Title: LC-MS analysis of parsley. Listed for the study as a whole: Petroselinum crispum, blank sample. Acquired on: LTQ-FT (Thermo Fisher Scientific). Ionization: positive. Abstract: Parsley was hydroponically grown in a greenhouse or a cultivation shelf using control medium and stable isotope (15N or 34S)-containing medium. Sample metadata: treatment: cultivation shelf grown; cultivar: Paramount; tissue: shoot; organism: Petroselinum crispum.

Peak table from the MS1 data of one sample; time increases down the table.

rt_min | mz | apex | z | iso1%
93.63 | 471.2484 | 3.7e4 | - | -
93.63 | 512.2753 | 3.7e4 | - | -
93.67 | 827.3908 | 5.7e4 | 1 | 27
93.71 | 421.3179 | 3.7e4 | 1 | 14
93.71 | 403.3074 | 1.6e4 | 1 | 14
93.76 | 651.4297 | 3.6e4 | 1 | 26
93.80 | 635.4333 | 1.2e5 | 1 | 38
93.80 | 599.4122 | 9.7e4 | 1 | 44
93.80 | 601.4282 | 9.4e4 | 1 | 38
93.80 | 565.4073 | 5.8e4 | 1 | 30
93.80 | 618.4099 | 2.4e4 | 1 | 29
93.80 | 615.4081 | 2.0e4 | 1 | 42
93.80 | 581.4023 | 1.9e4 | 1 | 32
93.88 | 503.1631 | 1.7e4 | 1 | 13
93.92 | 468.2406 | 1.9e4 | 1 | 16
94.00 | 351.1604 | 4.0e4 | 1 | 14
94.00 | 407.1141 | 2.9e4 | 1 | 14
94.04 | 507.2740 | 5.2e4 | 1 | 16
94.04 | 491.3001 | 2.0e4 | 1 | 19
94.09 | 423.2756 | 1.3e5 | 1 | 19
94.09 | 469.3177 | 7.8e4 | 1 | 18
94.09 | 405.2650 | 4.5e4 | 1 | 16
94.17 | 421.2023 | 9.0e4 | 1 | 20
94.17 | 684.4358 | 2.2e4 | 1 | 29
94.25 | 190.0504 | 2.1e4 | 1 | 8
94.33 | 578.3354 | 1.9e4 | 1 | 16
94.59 | 477.1565 | 8.3e4 | 1 | 15
94.59 | 515.1128 | 2.8e4 | 1 | 13
94.59 | 217.0502 | 2.5e4 | 1 | 10
94.59 | 712.4675 | 1.5e4 | 1 | 29
94.71 | 703.4061 | 1.3e5 | 1 | 37
94.71 | 297.2435 | 1.6e4 | 1 | 13
94.75 | 720.3843 | 9.2e4 | 1 | 8
94.97 | 287.0923 | 5.6e4 | - | -
95.14 | 635.4333 | 8.4e4 | 1 | 30
95.14 | 634.4261 | 1.9e4 | - | -
95.30 | 731.3807 | 8.5e4 | 1 | 29
95.30 | 675.4137 | 3.5e4 | 1 | 21
95.34 | 693.4242 | 7.2e4 | 1 | 30
95.34 | 402.2654 | 5.8e4 | 1 | 17
95.34 | 531.3703 | 5.7e4 | 1 | 21
95.34 | 513.3598 | 4.4e4 | 1 | 19
95.34 | 416.2812 | 1.9e4 | 1 | 16
95.38 | 763.4221 | 3.8e4 | 1 | 42
95.46 | 383.2596 | 3.5e4 | 1 | 15
95.58 | 601.4279 | 1.2e5 | 1 | 41
95.67 | 604.3514 | 5.9e4 | 1 | 18
95.67 | 565.4070 | 5.0e4 | 1 | 26
95.67 | 600.4160 | 3.0e4 | - | -
95.96 | 327.2724 | 7.5e4 | 1 | 15
96.22 | 698.4507 | 1.1e5 | 1 | 35
96.27 | 719.3812 | 4.7e4 | 1 | 24
96.39 | 326.2126 | 1.5e4 | 1 | 18
96.52 | 521.2897 | 2.7e4 | 1 | 22
96.57 | 500.3602 | 7.1e4 | 1 | 15
96.57 | 423.2758 | 3.6e4 | 1 | 13
96.66 | 864.5321 | 2.2e4 | 1 | 38
96.66 | 754.4783 | 1.8e4 | 1 | 33
96.84 | 818.5468 | 2.7e4 | 1 | 32
96.84 | 710.4514 | 2.3e4 | 1 | 29
96.88 | 482.3263 | 3.8e4 | 1 | 14
97.23 | 847.5054 | 3.2e4 | 1 | 30
97.28 | 864.5318 | 9.6e4 | 1 | 39
97.28 | 885.4614 | 2.2e4 | 1 | 40
97.54 | 327.2724 | 8.4e4 | - | -
97.62 | 403.2342 | 1.0e5 | 1 | 16
97.62 | 425.2166 | 3.0e4 | 1 | 10
97.62 | 441.1905 | 2.9e4 | 1 | 9
97.71 | 327.2726 | 8.0e4 | - | -
97.71 | 369.1267 | 2.4e4 | 1 | 11
97.75 | 796.5262 | 3.8e4 | 1 | 31
97.79 | 287.0924 | 2.7e4 | 1 | 10
97.84 | 803.3898 | 9.4e4 | 1 | 33
97.88 | 864.5324 | 8.9e4 | 1 | 38
97.88 | 885.4623 | 2.3e4 | 1 | 33
98.13 | 409.2752 | 1.2e5 | 1 | 24
98.22 | 583.4177 | 4.0e4 | 1 | 33
98.22 | 565.4073 | 3.3e4 | 1 | 24
98.26 | 601.4248 | 4.4e4 | 1 | 7
98.26 | 717.5292 | 1.6e4 | 1 | 43
98.34 | 520.2720 | 5.6e4 | 1 | 18
98.34 | 527.1859 | 2.8e4 | 1 | 15
98.39 | 489.2293 | 7.9e4 | 1 | 19
98.39 | 506.2564 | 2.6e4 | 1 | 18
98.61 | 421.2028 | 4.5e4 | 1 | 14
98.61 | 644.4988 | 1.9e4 | 1 | 22
98.82 | 656.3844 | 1.9e4 | - | -
98.86 | 700.4683 | 9.2e4 | 1 | 21
98.86 | 794.5110 | 4.4e4 | 1 | 23
98.86 | 639.4063 | 3.8e4 | - | -
98.86 | 721.3985 | 1.6e4 | - | -
98.94 | 600.4717 | 1.5e4 | 1 | 22
98.98 | 943.5270 | 5.4e4 | 1 | 41
99.02 | 820.5646 | 4.2e4 | 1 | 27
99.14 | 633.4190 | 8.1e4 | 1 | 29
99.14 | 445.1224 | 8.1e4 | 1 | 16
99.14 | 488.3614 | 4.9e4 | 1 | 11
99.14 | 425.2922 | 4.7e4 | 1 | 11
99.14 | 463.1336 | 1.9e4 | 1 | 14
99.14 | 509.2910 | 1.7e4 | 1 | 15
